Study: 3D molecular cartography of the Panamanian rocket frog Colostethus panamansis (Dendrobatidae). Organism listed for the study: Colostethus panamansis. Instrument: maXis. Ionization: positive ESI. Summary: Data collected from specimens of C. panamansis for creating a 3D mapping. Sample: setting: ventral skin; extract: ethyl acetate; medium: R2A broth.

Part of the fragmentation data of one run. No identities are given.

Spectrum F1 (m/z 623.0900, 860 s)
**MAJOR, 50-100%** 540.0787
**MODERATE, 15-50%** 394.0236, 456.0516, 476.0562, 478.0548, 558.0925
**MINOR, 0-15%** 126.0055, 289.9839, 311.9943, 331.9997, 333.9961, 352.0056, 414.0316, 416.0285, 417.0147, 458.0433, 541.0818, 602.1069

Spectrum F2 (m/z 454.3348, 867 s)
**MAJOR, 50-100%** 313.3156
**MODERATE, 15-50%** 282.3209, 314.3202
**MINOR, 0-15%** 98.0511, 123.1384, 155.0297, 157.0898, 197.0828, 212.0158, 230.9194, 261.9457, 283.3146, 315.0597, 315.3148, 318.1851, 328.8831, 339.0192, 386.2079

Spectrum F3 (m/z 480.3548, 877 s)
**MAJOR, 50-100%** 339.3338
**MODERATE, 15-50%** 308.3392, 340.3380
**MINOR, 0-15%** 104.0322, 142.0440, 152.0825, 153.0809, 173.0333, 201.1457, 210.1242, 219.1453, 285.1288, 309.3343, 312.1866, 336.0361, 341.2868, 356.9760, 428.6873

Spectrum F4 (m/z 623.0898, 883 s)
**MAJOR, 50-100%** 540.0812
**MODERATE, 15-50%** 394.0243, 414.0363, 456.0477, 476.0579, 478.0542, 558.0934
**MINOR, 0-15%** 249.0169, 289.9832, 291.9796, 309.9947, 331.9994, 352.0079, 416.0304, 458.0428, 479.0515, 541.0861

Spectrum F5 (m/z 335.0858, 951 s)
**MAJOR, 50-100%** 152.0802
**MODERATE, 15-50%** 112.0658, 136.0782
**MINOR, 0-15%** 98.9992, 131.1172, 149.0805, 153.0675, 157.0446, 167.1098, 174.9798, 199.0985, 203.1319, 207.1738, 210.1211, 216.0847, 275.1611, 289.1602, 314.9374

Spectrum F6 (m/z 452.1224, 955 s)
**MAJOR, 50-100%** 194.0947, 240.1087
**MODERATE, 15-50%** 152.0757, 176.0851, 222.1004
**MINOR, 0-15%** 97.0408, 113.0828, 136.0752, 177.0798, 204.0733, 208.0521, 211.0639, 232.8795, 272.2020, 280.7088, 316.0880, 342.0999, 401.3079

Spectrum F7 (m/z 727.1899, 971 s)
**MAJOR, 50-100%** 152.0788
**MODERATE, 15-50%** 364.1182
**MINOR, 0-15%** 112.0636, 152.0569, 153.0700, 178.0638, 204.1209, 261.9462, 366.1275, 457.9420, 460.6718, 507.5563, 520.9616, 533.6410, 540.0870, 622.1219, 639.1666, 725.3575

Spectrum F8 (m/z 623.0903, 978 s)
**MAJOR, 50-100%** 540.0861
**MODERATE, 15-50%** 394.0277, 456.0540, 476.0629, 478.0596, 558.0974
**MINOR, 0-15%** 289.9861, 330.0053, 332.0017, 333.9970, 352.0105, 354.0050, 396.0245, 414.0392, 416.0317, 458.0540, 479.0595, 541.0878

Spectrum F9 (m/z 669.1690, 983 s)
**MAJOR, 50-100%** 622.1206
**MODERATE, 15-50%** 112.0619, 152.0762
**MINOR, 0-15%** 113.0747, 114.0731, 153.0706, 153.0895, 163.0875, 190.0821, 246.1612, 249.0757, 322.0175, 325.0956, 370.1211, 420.1316, 457.1517, 540.0930, 623.1136

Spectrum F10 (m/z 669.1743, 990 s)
**MAJOR, 50-100%** 622.1212
**MODERATE, 15-50%** 112.0664, 152.0784
**MINOR, 0-15%** 208.0981, 235.0301, 323.1483, 324.1201, 329.0773, 343.9857, 347.0846, 354.9945, 383.1627, 420.1309, 434.0317, 478.0772, 534.1823, 540.0909, 623.1253

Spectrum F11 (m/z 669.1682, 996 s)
**MAJOR, 50-100%** 622.1161
**MODERATE, 15-50%** 112.0642, 347.0826
**MINOR, 0-15%** 97.0430, 152.0848, 179.1105, 208.1019, 228.0691, 287.0930, 346.9719, 348.9777, 420.1101, 420.1430, 454.2189, 518.1357, 622.8884, 623.1277, 624.0974

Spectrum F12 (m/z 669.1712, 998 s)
**MAJOR, 50-100%** 622.1226
**MODERATE, 15-50%** 112.0680, 152.0771, 347.0791
**MINOR, 0-15%** 110.0830, 213.0435, 229.0277, 245.1732, 306.0950, 313.1353, 320.1316, 325.0980, 352.7064, 363.4384, 441.7539, 540.0883, 623.1136, 639.0691

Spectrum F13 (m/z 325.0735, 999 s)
**MAJOR, 50-100%** 97.0416
**MODERATE, 15-50%** 113.0512
**MINOR, 0-15%** 96.0574, 98.0420, 112.0679, 119.0186, 125.0469, 134.1082, 136.0856, 141.9728, 163.0752, 177.0240, 221.9442, 227.1001, 227.1403, 234.1207, 253.1336, 284.1006

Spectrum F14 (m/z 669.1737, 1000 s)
**MAJOR, 50-100%** 622.1178
**MODERATE, 15-50%** 112.0671, 347.0784
**MINOR, 0-15%** 109.0471, 152.0784, 188.1183, 235.0251, 249.0868, 306.1066, 324.0946, 420.1548, 487.2931, 494.0402, 528.5417, 540.0890, 558.1352, 623.1258, 624.1212

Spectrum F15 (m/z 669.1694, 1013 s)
**MAJOR, 50-100%** 622.1229
**MODERATE, 15-50%** 112.0662
**MINOR, 0-15%** 97.0414, 113.0783, 152.0805, 306.0959, 329.0669, 347.0719, 348.0756, 353.1259, 381.0615, 382.0563, 394.0398, 416.0559, 429.0108, 460.0468, 540.2776, 623.1379

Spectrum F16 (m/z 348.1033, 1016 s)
**MAJOR, 50-100%** 152.0789
**MODERATE, 15-50%** 136.0827
**MINOR, 0-15%** 94.9825, 135.0491, 149.9551, 153.0631, 170.9559, 177.0186, 179.9362, 182.1386, 197.0656, 202.1227, 208.0656, 217.9705, 255.1065, 256.9646, 267.1203, 312.1091

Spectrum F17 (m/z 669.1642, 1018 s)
**MAJOR, 50-100%** 622.1211
**MINOR, 0-15%** 112.0635, 249.0996, 263.1972, 324.1050, 347.0733, 367.9005, 420.1535, 451.2059, 472.0630, 478.0482, 528.1906, 532.9568, 540.0932, 590.3073, 622.3842, 623.1133, 624.1129

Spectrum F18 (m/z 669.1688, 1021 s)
**MAJOR, 50-100%** 622.1207
**MODERATE, 15-50%** 112.0682
**MINOR, 0-15%** 97.0474, 152.0759, 153.0857, 223.0326, 306.0878, 306.1147, 334.1180, 347.0772, 465.0078, 476.1159, 500.1117, 533.3263, 558.1160, 602.1210, 622.2048, 623.1208

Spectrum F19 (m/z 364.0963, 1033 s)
**MAJOR, 50-100%** 152.0795
**MINOR, 0-15%** 102.9870, 110.0275, 112.0695, 113.0532, 135.0511, 136.0730, 150.0958, 152.0003, 153.0630, 187.9036, 200.0334, 236.9771, 237.0497, 248.0090, 305.9349, 340.1789, 364.0917

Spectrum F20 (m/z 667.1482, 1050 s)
**MAJOR, 50-100%** 622.1279
**MINOR, 0-15%** 112.0672, 152.0877, 212.9420, 335.2000, 378.9490, 452.3810, 458.0735, 461.9428, 478.0602, 480.0594, 507.8335, 522.1588, 540.0880, 543.9778, 558.0971, 621.9318, 623.1295

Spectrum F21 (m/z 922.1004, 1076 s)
**MAJOR, 50-100%** 152.0836, 278.9869, 363.8747, 435.7873, 465.9048, 520.8592, 613.0114, 714.4835, 736.5759, 790.1227
**MODERATE, 15-50%** 410.0580, 656.0361

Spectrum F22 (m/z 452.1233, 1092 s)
**MAJOR, 50-100%** 194.0975, 240.1083
**MODERATE, 15-50%** 152.0816, 176.0843, 204.0832, 222.0970, 241.1184
**MINOR, 0-15%** 98.9957, 177.0708, 192.0836, 195.1004, 197.9302, 205.0811, 214.9967, 223.0980, 234.9486, 319.1770, 324.0863

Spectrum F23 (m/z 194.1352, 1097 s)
**MAJOR, 50-100%** 135.0645
**MODERATE, 15-50%** 107.0654
**MINOR, 0-15%** 108.0718, 136.0698, 171.0368

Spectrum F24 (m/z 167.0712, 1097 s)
**MAJOR, 50-100%** 151.0463
**MODERATE, 15-50%** 133.0344
**MINOR, 0-15%** 106.0563, 107.0661, 107.0992, 115.0170, 116.0173, 118.9624, 120.9937, 127.1488, 134.0329, 134.9787, 149.0781, 151.0915, 153.0470

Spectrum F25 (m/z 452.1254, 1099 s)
**MAJOR, 50-100%** 194.0984, 240.1105
**MODERATE, 15-50%** 136.0820, 176.0837, 222.0976
**MINOR, 0-15%** 98.9984, 152.0796, 153.0836, 154.0778, 171.1075, 177.0827, 192.0902, 195.1017, 204.0848, 206.1120, 223.1075, 239.1471, 241.1164

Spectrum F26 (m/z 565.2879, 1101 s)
**MAJOR, 50-100%** 205.1495
**MODERATE, 15-50%** 100.0918, 142.1081, 145.1190, 163.1377, 255.1341, 315.1703
**MINOR, 0-15%** 110.0955, 159.1358, 273.1479, 283.1416, 297.1529, 301.1504, 319.1645, 333.1904, 505.2933, 519.3151, 547.3224

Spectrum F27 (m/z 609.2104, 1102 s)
**MAJOR, 50-100%** 499.2067, 527.2083, 545.2226, 546.2252, 563.2337
**MODERATE, 15-50%** 377.1002, 471.2127, 497.2235, 500.2180, 516.2280, 517.2182, 525.2036, 528.2099, 544.2198, 547.2360, 562.2518, 564.2397
**MINOR, 0-15%** 515.2218

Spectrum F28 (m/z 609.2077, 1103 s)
**MAJOR, 50-100%** 499.2121, 527.2051, 545.2220, 563.2349
**MODERATE, 15-50%** 471.2105, 500.2155, 517.2284, 525.2089, 526.2161, 528.2216, 543.2267, 546.2209, 562.2440
**MINOR, 0-15%** 501.2192, 529.2111, 537.2464, 544.2325, 564.2297

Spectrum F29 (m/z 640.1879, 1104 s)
**MAJOR, 50-100%** 309.0729, 325.0631, 364.0920
**MODERATE, 15-50%** 136.0950, 153.0904, 235.0518, 237.1188, 259.1381, 265.0700, 281.1609, 303.0873, 307.0591, 323.0777, 348.1075, 349.1035, 418.1346, 568.2386, 638.2415

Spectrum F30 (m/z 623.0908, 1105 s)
**MAJOR, 50-100%** 540.0926
**MODERATE, 15-50%** 394.0342, 416.0404, 456.0613, 476.0695, 478.0650, 558.1062
**MINOR, 0-15%** 269.9822, 289.9903, 290.9740, 291.9832, 332.0072, 352.0158, 354.0116, 374.0234, 414.0413, 458.0559, 541.0947

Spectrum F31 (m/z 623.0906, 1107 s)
**MAJOR, 50-100%** 540.0936
**MODERATE, 15-50%** 394.0334, 414.0419, 456.0612, 476.0708, 478.0667, 558.1062
**MINOR, 0-15%** 287.9914, 289.9881, 290.9771, 330.0117, 332.0084, 352.0176, 392.0363, 416.0390, 458.0560, 479.0682, 541.0943

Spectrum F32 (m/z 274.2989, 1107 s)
**MAJOR, 50-100%** 256.3077
**MODERATE, 15-50%** 102.1095, 106.1033, 123.1377, 147.0556, 167.0961, 230.2818, 257.3079
**MINOR, 0-15%** 107.0685, 145.1319, 163.1343, 187.1355, 212.1648, 216.1468, 230.1773, 255.1979, 255.2887, 258.0575

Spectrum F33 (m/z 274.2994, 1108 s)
**MAJOR, 50-100%** 95.1019, 100.0972, 106.0048, 115.0715, 120.0289, 129.1197, 130.1073, 155.0929, 254.2903, 256.3022, 257.3030
**MODERATE, 15-50%** 106.1012, 130.0826, 157.0117, 184.1044, 198.1684, 209.0729, 231.1727

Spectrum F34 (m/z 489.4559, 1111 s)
**MAJOR, 50-100%** 444.4253
**MODERATE, 15-50%** 445.4262, 446.4296
**MINOR, 0-15%** 100.0980, 128.0906, 178.1514, 186.1184, 200.1488, 201.1534, 220.0400, 247.1309, 255.1344, 336.1832, 339.4152, 426.4102, 426.4737, 447.4018, 472.2685

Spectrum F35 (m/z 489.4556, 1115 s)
**MAJOR, 50-100%** 444.4213
**MODERATE, 15-50%** 445.4319, 446.4249
**MINOR, 0-15%** 100.0878, 104.0683, 146.1267, 189.1133, 211.1266, 215.0177, 218.1285, 227.1395, 237.0866, 281.1902, 368.1539, 415.2598, 417.2956, 426.4059, 445.5047

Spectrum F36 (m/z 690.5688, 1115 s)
**MAJOR, 50-100%** 549.5756
**MODERATE, 15-50%** 550.5781
**MINOR, 0-15%** 102.1143, 137.1556, 237.2976, 239.2837, 240.1134, 252.1484, 259.0591, 309.1341, 311.3047, 426.2106, 426.3178, 542.1507, 551.3033, 551.5704, 625.3780, 680.4995

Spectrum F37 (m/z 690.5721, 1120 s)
**MAJOR, 50-100%** 549.5733
**MODERATE, 15-50%** 550.5844
**MINOR, 0-15%** 95.0999, 97.1173, 116.0925, 135.1334, 149.1604, 152.0807, 235.0426, 237.2597, 247.1310, 280.3102, 414.1194, 442.1294, 461.1488, 551.5903, 552.5946, 568.3015

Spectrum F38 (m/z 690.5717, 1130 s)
**MAJOR, 50-100%** 549.5758
**MODERATE, 15-50%** 550.5793
**MINOR, 0-15%** 97.1171, 123.1374, 135.1369, 151.1724, 153.1500, 163.1727, 237.2592, 239.2763, 280.3139, 282.3238, 311.3062, 314.3352, 551.5806, 552.5990

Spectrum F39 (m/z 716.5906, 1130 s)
**MAJOR, 50-100%** 575.5951
**MODERATE, 15-50%** 576.5975
**MINOR, 0-15%** 125.1558, 211.1369, 237.2564, 311.3070, 337.2942, 339.3455, 341.3560, 399.1682, 572.5612, 577.6102, 578.6124, 601.7327, 618.2418, 618.2785, 619.2363, 670.5524

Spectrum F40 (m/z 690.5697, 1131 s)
**MAJOR, 50-100%** 549.5786
**MODERATE, 15-50%** 550.5791
**MINOR, 0-15%** 95.1011, 109.1180, 121.1182, 135.1385, 137.1536, 161.1607, 219.2505, 237.2614, 239.2802, 280.3086, 282.3237, 311.3095, 314.3276, 400.2136, 549.5089, 551.5872

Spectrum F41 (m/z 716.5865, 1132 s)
**MAJOR, 50-100%** 575.5952, 576.6001
**MODERATE, 15-50%** 577.6087
**MINOR, 0-15%** 135.1358, 137.1527, 149.1523, 237.2589, 265.2939, 280.3092, 341.0850, 355.2245, 369.2933, 375.2134, 414.1070, 575.6682, 618.2409, 619.2523, 670.5439

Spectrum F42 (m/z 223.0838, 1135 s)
**MAJOR, 50-100%** 207.0641, 209.0458
**MODERATE, 15-50%** 95.0655, 112.0882, 135.0642, 139.0662, 151.0477, 153.0329, 153.0833, 171.0357, 174.9441, 189.0446, 191.0358, 208.0654

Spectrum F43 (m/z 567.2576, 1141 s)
**MAJOR, 50-100%** 100.0913, 205.1529, 299.9905, 315.9907, 477.2893
**MODERATE, 15-50%** 142.1086, 255.1394, 282.3321, 293.9777, 297.9774, 298.9947, 301.1613, 339.9780, 341.9733, 475.2668, 478.2941, 521.2903, 547.3229

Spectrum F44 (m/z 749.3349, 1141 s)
**MAJOR, 50-100%** 101.0814, 125.0214, 140.0358, 169.0749, 182.1116, 184.1101, 235.1407, 237.1501, 245.1399, 361.2831, 369.2350, 659.3687, 660.3808, 703.3633
**MODERATE, 15-50%** 97.0811, 386.4609, 483.2333, 747.4517

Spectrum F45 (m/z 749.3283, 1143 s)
**MAJOR, 50-100%** 184.1047, 659.3719
**MODERATE, 15-50%** 111.0938, 193.1163, 261.0150, 294.1238, 337.2938, 399.2793, 405.3391, 415.2857, 423.1909, 459.0737, 511.2278, 657.3608, 660.3868, 703.3831, 729.0092, 746.4052

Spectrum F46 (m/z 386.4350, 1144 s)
**MAJOR, 50-100%** 368.4501
**MODERATE, 15-50%** 109.1166, 350.4332
**MINOR, 0-15%** 95.1026, 107.1024, 153.0188, 158.0748, 158.9971, 183.1690, 222.1239, 253.1760, 268.1017, 279.1327, 324.2218, 333.2896, 339.3307, 343.2265, 384.4377

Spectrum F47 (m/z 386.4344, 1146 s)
**MAJOR, 50-100%** 368.4490
**MODERATE, 15-50%** 369.4535
**MINOR, 0-15%** 107.0998, 109.1173, 130.0918, 148.0675, 153.0821, 229.0789, 241.0864, 241.1656, 267.2126, 279.1316, 281.0906, 313.2279, 324.2695, 355.4262, 367.4340, 384.4392

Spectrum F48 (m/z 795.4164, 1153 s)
**MAJOR, 50-100%** 103.1397, 338.1597, 339.3434, 349.0959, 358.1690, 383.2844, 410.0749, 549.5828, 593.3211, 679.5850, 703.4478, 705.4491, 750.4831
**MODERATE, 15-50%** 103.0588, 288.1940, 589.2354, 704.4357, 706.4783

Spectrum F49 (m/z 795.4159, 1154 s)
**MAJOR, 50-100%** 705.4500
**MODERATE, 15-50%** 195.1332, 237.2615, 267.0482, 271.1577, 279.2523, 313.3511, 353.3775, 363.3520, 413.0631, 433.2115, 478.1168, 495.2998, 544.3712, 589.2659, 734.5889, 749.4658, 793.6513

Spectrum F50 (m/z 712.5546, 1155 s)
**MAJOR, 50-100%** 575.5963
**MODERATE, 15-50%** 115.0948, 149.1579, 164.0347, 549.5725, 550.5789, 571.5663, 669.5601
**MINOR, 0-15%** 97.1162, 164.0828, 193.0769, 235.0390, 237.2596, 265.3151, 371.3075, 414.2794, 532.3865, 572.5661

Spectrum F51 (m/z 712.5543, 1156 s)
**MAJOR, 50-100%** 575.6021
**MODERATE, 15-50%** 120.9871, 164.0340, 549.5752, 550.5864, 571.5643, 572.5684, 669.5543, 670.5528
**MINOR, 0-15%** 148.1010, 149.1584, 165.0408, 280.3017, 311.3112, 413.2573, 413.2961, 415.2926, 589.5752

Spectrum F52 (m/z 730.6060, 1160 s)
**MAJOR, 50-100%** 589.6174, 590.6189
**MODERATE, 15-50%** 591.6295
**MINOR, 0-15%** 99.0947, 130.0755, 135.1379, 137.1559, 165.1967, 231.1796, 265.2974, 281.1905, 285.1509, 339.3395, 369.1793, 414.2617, 455.3050, 592.6368, 686.5568

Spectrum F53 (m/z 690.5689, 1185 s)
**MAJOR, 50-100%** 549.5390
**MODERATE, 15-50%** 550.5415, 551.5490
**MINOR, 0-15%** 123.1286, 237.2412, 238.2480, 239.2613, 280.2843, 311.2906, 312.2925, 313.3041, 351.2439, 351.2748, 548.5113, 549.4243, 550.4924, 554.0588, 687.5963

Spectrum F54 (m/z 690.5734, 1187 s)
**MAJOR, 50-100%** 549.5386
**MODERATE, 15-50%** 550.5353
**MINOR, 0-15%** 95.0966, 111.1260, 121.1094, 123.1259, 145.0391, 165.0718, 219.2304, 237.2443, 280.2863, 311.2796, 313.3090, 314.3092, 352.3812, 547.5203, 548.5383, 551.5428

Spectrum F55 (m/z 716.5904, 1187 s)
**MAJOR, 50-100%** 575.5522
**MODERATE, 15-50%** 576.5591, 577.5618
**MINOR, 0-15%** 95.0879, 113.0681, 121.1132, 161.0775, 223.1160, 281.3140, 285.0447, 339.3283, 376.3533, 377.1434, 379.1720, 379.2382, 399.2014, 713.5100, 713.6237

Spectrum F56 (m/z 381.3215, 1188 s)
**MAJOR, 50-100%** 336.2594, 381.3240
**MODERATE, 15-50%** 180.1165, 234.1341, 291.1996
**MINOR, 0-15%** 112.0866, 120.9207, 149.0329, 178.1015, 224.1075, 251.1602, 279.2012, 280.2047, 292.1953, 292.2244, 322.2423, 337.2638, 379.2479

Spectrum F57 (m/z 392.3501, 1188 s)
**MAJOR, 50-100%** 392.3506
**MINOR, 0-15%** 109.0743, 133.1112, 181.0861, 186.0975, 193.0024, 206.1380, 215.1144, 225.1347, 233.1695, 236.0541, 236.1911, 239.1484, 250.2009, 291.1905, 295.1742, 351.2250, 371.3781

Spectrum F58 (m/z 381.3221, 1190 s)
**MAJOR, 50-100%** 336.2621, 381.3204
**MODERATE, 15-50%** 291.2026
**MINOR, 0-15%** 112.0887, 126.1020, 162.1007, 179.1006, 234.1340, 235.1338, 250.1093, 251.0998, 279.1976, 281.1414, 292.2010, 318.2451, 337.2633, 338.1917, 343.2603

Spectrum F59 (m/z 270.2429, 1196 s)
**MAJOR, 50-100%** 225.1818
**MODERATE, 15-50%** 126.1042, 140.1216, 167.1337, 207.1674, 224.1526, 226.1636, 226.1859, 270.2433
**MINOR, 0-15%** 131.0646, 168.1142, 168.1411, 173.1269, 179.1317, 180.1533, 208.1696, 215.1549, 227.1388

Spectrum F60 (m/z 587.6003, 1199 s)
**MAJOR, 50-100%** 587.6046
**MINOR, 0-15%** 158.9764, 179.0908, 227.2059, 233.0236, 233.1886, 237.1290, 251.1123, 307.2271, 309.1757, 314.2005, 337.2657, 358.3416, 362.9426, 395.3706, 476.1656, 558.0673, 585.3632
